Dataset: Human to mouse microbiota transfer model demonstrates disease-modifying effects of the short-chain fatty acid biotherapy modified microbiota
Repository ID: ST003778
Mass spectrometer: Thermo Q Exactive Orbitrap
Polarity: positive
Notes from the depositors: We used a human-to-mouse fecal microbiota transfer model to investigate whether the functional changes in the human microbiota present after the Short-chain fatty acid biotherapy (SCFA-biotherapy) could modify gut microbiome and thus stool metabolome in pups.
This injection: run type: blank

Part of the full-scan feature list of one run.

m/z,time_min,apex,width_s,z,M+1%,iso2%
738.812,12.48,3.3e5,67,-,-,-
254.103,12.48,1.8e5,11,-,-,-
196.182,12.48,1.7e5,42,-,-,-
234.184,12.48,1.7e5,28,-,-,-
213.179,12.48,1.6e5,13,-,-,-
296.052,12.49,2.2e5,89,-,-,-
472.378,12.49,1.7e5,4,-,-,-
372.250,12.49,1.3e5,14,-,-,-
822.794,12.51,2.4e5,17,-,-,-
128.915,12.51,2.0e5,95,-,-,-
244.130,12.51,1.8e5,12,-,-,-
341.886,12.51,1.5e5,17,-,-,-
342.266,12.51,9.8e4,8,-,-,-
340.217,12.52,3.2e5,30,-,-,-
212.113,12.52,3.1e5,18,-,-,-
236.923,12.52,2.0e5,43,-,-,-
297.922,12.52,1.8e5,44,-,-,-
340.238,12.52,1.6e5,8,-,-,-
362.024,12.52,1.5e5,6,-,-,-
362.743,12.54,3.8e5,53,-,-,-
292.877,12.54,3.2e5,110,-,-,-
592.831,12.54,2.9e5,86,-,-,-
285.242,12.54,2.0e5,59,-,-,-
1010.770,12.54,1.8e5,10,-,-,-
717.832,12.54,1.8e5,16,-,-,-
352.755,12.54,1.7e5,6,-,-,-
612.838,12.54,1.2e5,10,-,-,-
136.950,12.55,2.4e5,146,-,-,-
509.278,12.55,2.0e5,7,-,-,-
194.104,12.55,1.9e5,22,-,-,-
332.869,12.55,1.5e5,24,-,-,-
103.123,12.55,1.4e5,17,-,-,-
206.103,12.55,1.3e5,25,-,-,-
456.353,12.55,1.1e5,10,-,-,-
265.239,12.55,1.1e5,10,-,-,-
212.079,12.57,2.8e5,11,-,-,-
1021.760,12.57,2.0e5,16,-,-,-
926.786,12.57,2.0e5,73,-,-,-
296.901,12.57,1.6e5,23,-,-,-
452.355,12.57,1.4e5,5,-,-,-
132.133,12.59,4.5e5,6,-,-,-
358.894,12.59,3.2e5,67,-,-,-
747.832,12.59,2.5e5,50,-,-,-
161.097,12.59,1.7e5,13,-,-,-
579.866,12.59,1.7e5,14,-,-,-
530.829,12.59,1.7e5,60,-,-,-
120.102,12.59,1.3e5,17,-,-,-
149.118,12.59,1.3e5,10,-,-,-
517.866,12.59,1.3e5,11,-,-,-
968.777,12.60,3.7e5,33,-,-,-
255.146,12.60,2.2e5,71,-,-,-
182.103,12.60,1.6e5,37,-,-,-
100.112,12.60,1.6e5,7,-,-,-
262.144,12.60,1.5e5,8,-,-,-
257.100,12.60,1.3e5,10,-,-,-
246.098,12.60,1.3e5,18,-,-,-
211.145,12.60,1.0e5,6,-,-,-
147.998,12.60,1.0e5,12,-,-,-
92.043,12.60,1.0e5,35,-,-,-
873.804,12.62,1.7e5,12,-,-,-
864.784,12.62,1.7e5,11,-,-,-
147.169,12.62,1.5e5,9,-,-,-
235.922,12.63,3.2e5,57,-,-,-
862.812,12.63,2.3e5,69,-,-,-
789.822,12.63,2.1e5,42,-,-,-
225.197,12.63,1.4e5,37,-,-,-
333.172,12.63,1.4e5,5,-,-,-
270.895,12.63,1.2e5,11,-,-,-
261.110,12.65,2.2e5,32,-,-,-
413.861,12.65,2.0e5,15,-,-,-
105.043,12.65,2.0e5,33,-,-,-
145.986,12.65,1.5e5,99,-,-,-
251.161,12.65,1.4e5,15,-,-,-
113.071,12.65,1.3e5,19,-,-,-
508.848,12.66,3.3e5,77,-,-,-
895.787,12.66,2.2e5,16,-,-,-
128.917,12.66,2.2e5,38,-,-,-
206.041,12.66,2.2e5,14,-,-,-
450.196,12.66,2.1e5,61,-,-,-
242.187,12.66,1.9e5,17,-,-,-
107.967,12.66,1.1e5,12,-,-,-
122.119,12.69,2.9e5,15,-,-,-
212.129,12.69,2.6e5,6,-,-,-
128.993,12.69,2.0e5,51,-,-,-
278.212,12.69,1.9e5,73,-,-,-
275.914,12.69,1.6e5,31,-,-,-
352.877,12.69,1.4e5,17,-,-,-
381.904,12.69,1.3e5,16,-,-,-
633.851,12.69,1.1e5,18,-,-,-
169.950,12.71,2.3e5,74,-,-,-
937.780,12.71,1.9e5,17,-,-,-
1105.742,12.71,1.7e5,13,-,-,-
318.882,12.71,1.4e5,9,-,-,-
185.129,12.71,1.1e5,14,-,-,-
234.134,12.72,1.8e5,95,-,-,-
170.951,12.72,1.3e5,23,-,-,-
142.123,12.72,1.1e5,13,-,-,-
228.123,12.72,9.4e4,10,-,-,-
842.803,12.74,2.7e5,50,-,-,-
486.837,12.74,2.0e5,102,-,-,-
466.845,12.74,1.1e5,17,-,-,-
465.188,12.76,3.3e5,93,-,-,-
355.188,12.76,1.1e5,9,-,-,-
238.192,12.77,4.5e5,84,-,-,-
165.089,12.77,4.0e5,12,-,-,-
245.187,12.77,3.9e5,42,-,-,-
331.129,12.77,2.5e5,67,-,-,-
212.057,12.77,2.3e5,15,-,-,-
270.133,12.77,2.1e5,74,-,-,-
186.913,12.77,2.0e5,95,-,-,-
352.755,12.77,1.9e5,17,-,-,-
215.114,12.77,1.7e5,32,-,-,-
143.082,12.77,1.7e5,6,-,-,-
114.066,12.77,1.4e5,11,-,-,-
300.707,12.77,1.4e5,7,-,-,-
189.180,12.77,1.4e5,35,-,-,-
184.061,12.77,1.3e5,12,-,-,-
129.066,12.77,1.1e5,7,-,-,-
192.126,12.80,2.2e5,31,-,-,-
906.777,12.80,1.9e5,51,-,-,-
373.259,12.80,1.4e5,27,-,-,-
213.179,12.80,1.4e5,9,-,-,-
246.097,12.80,1.0e5,6,-,-,-
105.954,12.80,9.0e4,12,-,-,-
209.185,12.82,3.9e5,74,-,-,-
674.839,12.82,3.5e5,59,-,-,-
166.975,12.82,3.1e5,86,-,-,-
129.139,12.82,2.6e5,16,-,-,-
1010.770,12.82,1.5e5,4,-,-,-
864.787,12.82,1.4e5,14,-,-,-
1052.761,12.83,3.6e5,31,-,-,-
100.112,12.83,1.9e5,20,-,-,-
161.108,12.83,1.8e5,32,-,-,-
206.103,12.83,1.5e5,12,-,-,-
277.732,12.83,1.4e5,20,-,-,-
398.230,12.83,1.2e5,7,-,-,-
411.156,12.83,1.1e5,12,-,-,-
211.120,12.83,9.2e4,14,-,-,-
226.905,12.85,3.1e5,71,-,-,-
340.226,12.85,2.5e5,27,-,-,-
643.839,12.85,2.2e5,125,-,-,-
698.793,12.85,1.7e5,20,-,-,-
1220.725,12.85,1.6e5,30,-,-,-
142.051,12.85,1.5e5,33,-,-,-
155.118,12.85,1.3e5,12,-,-,-
1074.742,12.86,1.5e5,12,-,-,-
111.056,12.86,1.3e5,54,-,-,-
147.998,12.86,1.0e5,11,-,-,-
144.977,12.88,1.1e5,52,-,-,-
100.039,12.88,1.1e5,29,-,-,-
120.973,12.89,3.6e5,138,-,-,-
203.956,12.89,3.0e5,88,-,-,-
727.821,12.89,2.3e5,32,-,-,-
300.706,12.89,1.8e5,15,-,-,-
270.896,12.89,1.8e5,22,-,-,-
250.892,12.89,1.6e5,74,-,-,-
151.097,12.89,1.6e5,21,-,-,-
696.820,12.89,1.5e5,21,-,-,-
284.198,12.89,1.5e5,24,-,-,-
174.161,12.89,1.3e5,22,-,-,-
999.781,12.89,1.3e5,6,-,-,-
703.500,12.89,1.2e5,13,-,-,-
132.124,12.91,3.4e5,10,-,-,-
316.189,12.91,3.1e5,79,-,-,-
340.204,12.91,1.3e5,5,-,-,-
559.858,12.91,1.2e5,10,-,-,-
261.122,12.91,9.4e4,17,-,-,-
895.786,12.93,1.7e5,20,-,-,-
305.181,12.93,1.1e5,14,-,-,-
801.816,12.93,1.0e5,9,-,-,-
187.145,12.93,9.6e4,16,-,-,-
157.098,12.93,9.0e4,7,-,-,-
831.814,12.94,1.3e5,6,-,-,-
228.902,12.94,1.1e5,21,-,-,-
319.168,12.96,1.5e5,13,-,-,-
359.161,12.96,1.4e5,42,-,-,-
236.073,12.97,4.2e5,34,-,-,-
317.173,12.97,1.3e5,66,-,-,-
103.123,12.97,1.3e5,24,-,-,-
226.119,12.97,8.9e4,13,-,-,-
145.100,12.99,4.2e5,16,-,-,-
220.134,12.99,1.6e5,10,-,-,-
456.353,12.99,1.3e5,33,-,-,-
240.145,12.99,1.1e5,30,-,-,-
173.081,12.99,1.1e5,6,-,-,-
184.061,12.99,1.1e5,9,-,-,-
130.103,12.99,1.0e5,6,-,-,-
341.151,13.00,2.8e5,15,-,-,-
258.055,13.00,2.0e5,22,-,-,-
257.150,13.00,1.8e5,178,-,-,-
191.106,13.00,1.7e5,20,-,-,-
183.066,13.00,1.1e5,36,-,-,-
1021.761,13.00,1.1e5,7,-,-,-
309.166,13.00,1.0e5,12,-,-,-
313.176,13.00,9.7e4,6,-,-,-
453.240,13.00,9.2e4,8,-,-,-
253.082,13.00,8.7e4,8,-,-,-
864.786,13.02,1.3e5,4,-,-,-
130.068,13.02,1.1e5,15,-,-,-
212.062,13.03,3.3e5,6,-,-,-
340.191,13.03,2.7e5,7,-,-,-
621.857,13.03,2.5e5,37,-,-,-
212.123,13.03,2.4e5,23,-,-,-
340.316,13.03,1.8e5,7,-,-,-
162.113,13.03,1.8e5,18,-,-,-
1114.760,13.03,1.5e5,12,-,-,-
1094.753,13.03,1.4e5,19,-,-,-
979.768,13.03,1.3e5,18,-,-,-
354.877,13.03,1.2e5,24,-,-,-
227.139,13.03,1.1e5,14,-,-,-
163.134,13.03,1.1e5,14,-,-,-
259.214,13.03,9.1e4,16,-,-,-
685.831,13.05,2.3e5,21,-,-,-
1010.770,13.05,1.6e5,11,-,-,-
937.776,13.05,1.6e5,38,-,-,-
114.066,13.05,1.3e5,16,-,-,-
318.882,13.05,9.6e4,12,-,-,-
500.861,13.05,9.6e4,8,-,-,-
621.384,13.07,1.5e5,17,-,-,-
142.050,13.07,1.3e5,45,-,-,-
168.077,13.07,1.1e5,17,-,-,-
579.866,13.08,1.5e5,26,-,-,-
132.965,13.08,1.2e5,100,-,-,-
275.174,13.08,1.0e5,34,-,-,-
120.941,13.10,1.5e5,42,-,-,-
679.573,13.10,1.2e5,24,-,-,-
252.916,13.10,1.1e5,6,-,-,-
336.229,13.10,9.9e4,16,-,-,-
154.087,13.11,1.8e5,28,-,-,-
128.994,13.11,1.4e5,7,-,-,-
698.792,13.11,1.3e5,25,-,-,-
381.905,13.11,9.0e4,5,-,-,-
853.795,13.13,2.7e5,9,-,-,-
658.777,13.13,1.0e5,37,-,-,-
228.123,13.13,9.9e4,20,-,-,-
180.045,13.13,9.3e4,6,-,-,-
128.971,13.14,4.3e5,20,-,-,-
340.303,13.14,2.1e5,9,-,-,-
128.935,13.16,2.7e5,3,-,-,-
199.170,13.16,1.1e5,8,-,-,-
307.214,13.16,1.1e5,6,-,-,-
250.190,13.16,1.0e5,20,-,-,-
291.145,13.16,9.6e4,5,-,-,-
216.032,13.16,9.6e4,20,-,-,-
365.206,13.16,8.8e4,7,-,-,-
302.566,13.17,1.0e5,17,-,-,-
376.860,13.17,9.0e4,7,-,-,-
212.068,13.19,1.5e5,12,-,-,-
294.874,13.19,1.2e5,6,-,-,-
210.112,13.19,1.2e5,12,-,-,-
340.205,13.19,1.1e5,10,-,-,-
211.145,13.19,1.0e5,20,-,-,-
342.266,13.19,9.9e4,10,-,-,-
138.055,13.19,9.2e4,7,-,-,-
413.792,13.19,8.8e4,6,-,-,-
154.044,13.21,2.1e5,17,-,-,-
174.064,13.21,2.0e5,19,-,-,-
990.758,13.21,2.0e5,9,-,-,-
1105.741,13.21,1.6e5,10,-,-,-
210.150,13.21,1.2e5,43,-,-,-
238.144,13.21,1.2e5,7,-,-,-
218.103,13.21,9.7e4,12,-,-,-
314.208,13.21,8.6e4,7,-,-,-
122.007,13.22,3.5e5,173,-,-,-
128.946,13.22,3.3e5,17,-,-,-
352.755,13.22,1.6e5,18,-,-,-
171.064,13.22,1.5e5,25,-,-,-
106.087,13.22,1.1e5,26,-,-,-
252.916,13.22,1.1e5,10,-,-,-
454.381,13.22,1.0e5,6,-,-,-
180.103,13.24,1.6e5,17,-,-,-
864.789,13.24,1.4e5,8,-,-,-
173.081,13.24,9.2e4,32,-,-,-
262.144,13.24,9.0e4,12,-,-,-
194.050,13.25,4.1e5,20,-,-,-
679.452,13.25,1.0e5,12,-,-,-
222.124,13.25,9.7e4,18,-,-,-
1010.768,13.27,1.3e5,7,-,-,-
180.045,13.27,1.2e5,10,-,-,-
212.063,13.28,1.9e5,6,-,-,-
612.837,13.28,1.5e5,19,-,-,-
187.145,13.28,9.9e4,6,-,-,-
182.154,13.28,9.8e4,7,-,-,-
895.787,13.30,1.4e5,25,-,-,-
185.129,13.30,1.2e5,34,-,-,-
147.085,13.31,2.1e5,57,-,-,-
831.813,13.31,1.2e5,7,-,-,-
1158.721,13.31,1.1e5,8,-,-,-
225.147,13.31,9.8e4,8,-,-,-
227.153,13.31,8.7e4,9,-,-,-
128.937,13.33,3.2e5,9,-,-,-
128.967,13.33,2.8e5,10,-,-,-
413.862,13.33,1.5e5,15,-,-,-
308.135,13.33,1.0e5,34,-,-,-
128.917,13.33,9.7e4,7,-,-,-
120.102,13.34,2.3e5,25,-,-,-
1114.759,13.34,1.1e5,36,-,-,-
268.191,13.34,8.8e4,8,-,-,-
231.135,13.34,8.5e4,9,-,-,-
152.071,13.36,1.7e5,176,-,-,-
111.044,13.36,1.4e5,83,-,-,-
873.804,13.36,9.4e4,9,-,-,-
990.757,13.38,1.3e5,15,-,-,-
206.103,13.38,1.2e5,60,-,-,-
134.081,13.38,1.1e5,42,-,-,-
579.866,13.38,9.9e4,6,-,-,-
238.144,13.38,9.7e4,33,-,-,-
166.108,13.41,1.4e5,32,-,-,-
472.379,13.41,1.3e5,73,-,-,-
228.124,13.41,1.2e5,60,-,-,-
100.039,13.41,1.0e5,12,-,-,-
110.060,13.41,1.0e5,14,-,-,-
297.145,13.41,9.9e4,17,-,-,-
413.791,13.41,9.4e4,10,-,-,-
284.198,13.41,9.3e4,30,-,-,-
1021.758,13.42,1.7e5,7,-,-,-
213.179,13.42,1.6e5,69,-,-,-
132.066,13.42,1.4e5,247,-,-,-
257.100,13.42,1.3e5,38,-,-,-
182.025,13.42,1.2e5,21,-,-,-
117.066,13.42,1.0e5,8,-,-,-
188.104,13.42,1.0e5,8,-,-,-
246.098,13.44,8.7e4,20,-,-,-
227.139,13.45,1.3e5,10,-,-,-
129.055,13.45,1.1e5,17,-,-,-
443.841,13.47,9.4e4,8,-,-,-
212.062,13.49,2.6e5,13,-,-,-
340.192,13.49,2.4e5,16,-,-,-
464.842,13.49,1.5e5,9,-,-,-
831.812,13.49,1.3e5,21,-,-,-
142.123,13.49,1.1e5,28,-,-,-
157.098,13.49,8.6e4,8,-,-,-
138.055,13.49,8.5e4,12,-,-,-
226.108,13.49,8.5e4,17,-,-,-
212.068,13.50,1.4e5,14,-,-,-
307.214,13.50,1.3e5,10,-,-,-
198.077,13.50,1.1e5,56,-,-,-
215.176,13.50,9.6e4,8,-,-,-
171.121,13.50,9.1e4,6,-,-,-
161.092,13.52,3.7e5,109,-,-,-
462.351,13.52,1.7e5,48,-,-,-
612.836,13.52,1.4e5,7,-,-,-
151.097,13.52,1.3e5,172,-,-,-
116.002,13.52,8.5e4,6,-,-,-
789.821,13.55,1.2e5,17,-,-,-
128.972,13.56,2.1e5,19,-,-,-
140.022,13.56,1.2e5,20,-,-,-
161.098,13.56,1.0e5,5,-,-,-
155.118,13.58,1.1e5,32,-,-,-
466.845,13.58,9.5e4,7,-,-,-
265.177,13.60,1.0e5,8,-,-,-
181.091,13.60,8.6e4,4,-,-,-
321.176,13.61,4.3e5,102,-,-,-
212.129,13.61,3.2e5,26,-,-,-
340.304,13.61,2.5e5,16,-,-,-
766.807,13.61,1.1e5,23,-,-,-
850.787,13.61,1.0e5,9,-,-,-
204.089,13.61,9.8e4,30,-,-,-
1074.742,13.63,1.3e5,17,-,-,-
318.203,13.63,1.2e5,37,-,-,-
747.833,13.63,1.2e5,15,-,-,-
235.118,13.63,1.1e5,29,-,-,-
184.061,13.64,1.1e5,56,-,-,-
392.288,13.66,1.4e5,87,-,-,-
123.045,13.66,9.0e4,24,-,-,-
179.107,13.67,9.8e4,8,-,-,-
808.796,13.69,1.4e5,19,-,-,-
222.124,13.69,8.9e4,14,-,-,-
698.790,13.69,8.8e4,7,-,-,-
116.002,13.69,8.5e4,8,-,-,-
146.112,13.71,2.5e5,57,-,-,-
177.088,13.71,1.9e5,17,-,-,-
861.778,13.71,9.9e4,10,-,-,-
178.092,13.72,1.3e5,23,-,-,-
171.121,13.72,9.3e4,8,-,-,-
215.176,13.72,9.0e4,61,-,-,-
250.130,13.72,8.7e4,5,-,-,-
252.145,13.74,2.3e5,23,-,-,-
203.053,13.74,1.2e5,28,-,-,-
181.091,13.74,1.1e5,8,-,-,-
358.896,13.74,1.1e5,18,-,-,-
106.086,13.75,1.2e5,7,-,-,-
454.848,13.75,1.0e5,8,-,-,-
100.112,13.77,1.6e5,30,-,-,-
248.114,13.77,1.6e5,149,-,-,-
150.055,13.77,1.3e5,67,-,-,-
168.077,13.77,1.0e5,25,-,-,-
246.097,13.77,1.0e5,14,-,-,-
227.199,13.77,9.8e4,8,-,-,-
294.874,13.77,9.2e4,12,-,-,-
118.098,13.78,3.6e5,56,-,-,-
340.226,13.78,2.6e5,17,-,-,-
453.410,13.78,1.4e5,22,-,-,-
236.114,13.78,1.3e5,50,-,-,-
313.176,13.78,1.2e5,68,-,-,-
174.113,13.78,1.2e5,11,-,-,-
242.223,13.78,1.1e5,6,-,-,-
275.174,13.78,1.1e5,50,-,-,-
216.124,13.78,1.0e5,39,-,-,-
354.877,13.78,1.0e5,9,-,-,-
